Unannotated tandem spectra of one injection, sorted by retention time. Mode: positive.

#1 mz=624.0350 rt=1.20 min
125.994 3
227.923 3
245.936 3
274.937 3
287.947 3
289.943 3
290.925 3
329.958 3
331.953 4
352.944 3
371.964 3
373.962 3
393.968 4
413.976 4
415.974 4
455.986 11
475.994 4
477.992 5
540.005 14
558.014 8
622.029 100
624.035 5

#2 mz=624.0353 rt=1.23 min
186.960 3
248.929 2
269.936 3
287.945 3
289.947 3
290.923 3
331.954 7
349.965 4
351.963 3
352.940 3
393.971 4
413.976 8
415.970 3
455.989 4
457.986 2
475.996 4
477.987 8
540.006 12
558.013 4
622.030 100
622.137 2

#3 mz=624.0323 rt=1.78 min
247.935 2
274.930 4
289.952 2
290.927 2
331.951 5
351.961 3
353.962 2
393.970 3
413.977 6
415.973 3
455.984 5
475.989 6
476.993 2
477.988 6
540.006 14
558.018 5
622.028 100
624.033 2

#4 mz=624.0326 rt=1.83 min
206.967 3
268.988 4
269.933 4
309.951 3
311.945 4
331.949 4
349.970 3
351.958 3
373.955 3
393.975 7
395.967 3
413.974 3
415.966 4
455.987 5
475.991 6
477.990 8
519.994 3
540.004 15
541.010 2
558.014 7
559.021 3
622.029 100

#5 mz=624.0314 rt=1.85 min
125.993 3
246.922 3
289.938 3
290.929 4
309.954 3
311.947 5
329.961 3
331.953 6
333.949 3
351.958 4
373.965 3
393.969 9
413.975 6
415.972 4
475.991 7
477.989 7
478.976 3
540.006 10
541.004 3
558.014 9
622.029 100
624.036 5

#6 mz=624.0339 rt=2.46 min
287.949 2
309.952 3
331.954 5
349.963 3
371.963 2
373.957 2
393.971 5
395.969 3
413.969 7
415.973 2
455.986 4
457.984 3
475.992 5
477.987 9
479.983 2
540.002 10
541.010 3
558.016 5
622.028 100
622.127 2
624.026 2

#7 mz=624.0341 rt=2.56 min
204.973 3
254.926 3
269.933 3
289.944 4
290.926 4
311.953 3
331.953 5
349.970 3
353.952 4
393.968 5
395.962 4
413.978 6
415.968 4
455.986 7
457.978 3
475.994 10
476.999 3
477.990 4
478.987 4
540.007 13
558.017 5
622.029 100

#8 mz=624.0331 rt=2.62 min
125.992 2
247.934 4
267.936 3
274.930 2
311.945 3
331.949 3
333.945 2
351.956 3
393.971 9
413.978 2
415.966 3
455.990 3
457.982 3
475.985 5
477.989 6
540.003 13
540.995 4
558.012 6
559.029 2
622.029 100
622.115 3
624.032 2

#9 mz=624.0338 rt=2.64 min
125.990 2
243.938 2
271.933 2
285.952 2
289.941 4
290.926 2
292.002 2
309.951 3
351.958 5
352.943 2
353.956 2
393.971 4
395.964 2
413.975 2
455.987 3
475.996 7
477.988 12
540.006 13
541.015 4
558.018 5
622.028 100

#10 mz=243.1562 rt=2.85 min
105.070 15
106.074 11
142.158 7
164.107 12
241.136 8
243.156 100

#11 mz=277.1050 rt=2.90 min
141.068 10
146.102 4
199.130 5
257.129 12
258.133 6
277.104 100

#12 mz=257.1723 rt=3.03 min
134.956 5
143.086 4
155.083 5
163.116 4
178.945 6
197.955 7
211.148 8
238.088 6
255.158 23
257.173 100

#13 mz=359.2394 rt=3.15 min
131.085 5
170.115 8
357.162 5
357.214 7
359.240 100

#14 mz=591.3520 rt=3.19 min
114.091 67
115.092 5
134.096 12
142.086 100
143.089 8
162.091 5
227.175 48
228.179 6
241.193 3
327.163 3
334.145 3
365.184 8
366.190 3
478.272 4
479.274 3
589.321 3
591.356 7

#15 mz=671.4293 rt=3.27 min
100.112 27
101.116 4
185.164 17
186.171 2
210.149 13
211.152 2
213.092 2
213.159 10
304.181 2
340.260 100
341.262 22
342.263 4
453.343 38
454.345 14
455.348 3

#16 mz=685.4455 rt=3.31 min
100.113 37
101.116 8
128.106 2
168.177 3
199.182 8
210.149 11
211.151 3
227.174 18
309.214 3
332.175 2
354.276 100
355.278 29
356.280 3
467.358 54
468.362 14
469.366 3
685.443 2

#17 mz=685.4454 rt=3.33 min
100.113 39
101.115 3
142.085 3
168.174 3
199.182 3
200.179 2
210.148 7
227.175 23
228.178 4
309.220 4
310.222 3
332.181 3
354.275 100
355.279 18
356.279 6
467.359 47
468.363 13
469.366 3
683.451 3
685.437 4

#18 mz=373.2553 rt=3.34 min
121.064 3
131.087 2
134.106 3
149.096 3
155.077 4
171.113 2
177.090 2
207.133 3
371.196 3
371.241 9
373.256 100

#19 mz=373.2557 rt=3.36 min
133.063 2
137.098 2
170.121 3
177.094 3
371.184 8
371.232 3
373.256 100

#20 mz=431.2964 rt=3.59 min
109.098 4
137.059 4
174.097 4
353.171 6
373.204 4
429.280 12
431.297 100

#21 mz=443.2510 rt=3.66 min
134.058 7
143.086 2
205.076 3
206.079 12
207.082 2
345.216 6
443.251 100

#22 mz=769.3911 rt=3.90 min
355.190 18
359.215 3
415.223 2
437.194 100
438.196 31
439.200 7
766.406 3

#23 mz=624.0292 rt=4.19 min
247.937 5
248.923 4
287.944 2
290.926 2
291.941 2
331.951 4
333.943 3
351.956 4
352.942 4
391.974 2
393.972 7
434.961 2
455.986 6
475.995 3
477.006 4
477.995 6
478.984 3
540.003 18
558.003 5
559.009 3
622.029 100
624.030 2

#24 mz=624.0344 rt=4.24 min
287.948 2
289.946 3
329.956 4
331.955 6
351.956 4
352.955 3
355.183 4
357.185 2
373.973 3
393.970 6
413.976 4
455.989 6
457.984 4
475.988 7
477.990 6
540.006 12
541.008 2
558.019 6
622.029 100
624.028 2

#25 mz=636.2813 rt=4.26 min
240.087 7
422.236 6
471.198 4
523.193 7
633.289 6
636.282 100

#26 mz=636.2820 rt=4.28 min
349.197 9
367.112 4
393.164 4
416.188 4
523.203 4
636.283 100

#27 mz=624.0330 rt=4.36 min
269.934 3
393.968 3
415.971 5
455.981 2
457.973 2
475.994 3
477.997 5
540.004 13
558.015 2
621.284 2
622.031 100
622.175 4

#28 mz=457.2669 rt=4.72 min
126.091 5
206.072 2
218.115 2
220.095 10
343.208 3
344.199 3
345.218 2
457.267 100

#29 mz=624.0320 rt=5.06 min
191.963 2
268.985 2
289.943 2
331.953 4
333.956 3
341.202 2
351.959 4
393.970 3
411.978 3
413.977 4
415.971 4
475.996 5
477.994 5
540.003 13
541.006 4
558.021 3
622.028 100

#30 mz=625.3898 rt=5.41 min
206.964 3
231.096 3
289.950 4
293.210 3
301.172 4
332.939 3
351.962 3
357.208 4
393.965 3
395.960 4
413.970 2
435.973 2
455.998 3
475.992 7
477.985 4
479.299 3
540.005 8
622.028 47
622.442 5
623.033 18
625.391 100

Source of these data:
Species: Cyanobacteria
MS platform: maXis
Dataset: Cyanobacteria Plate 32 33 34
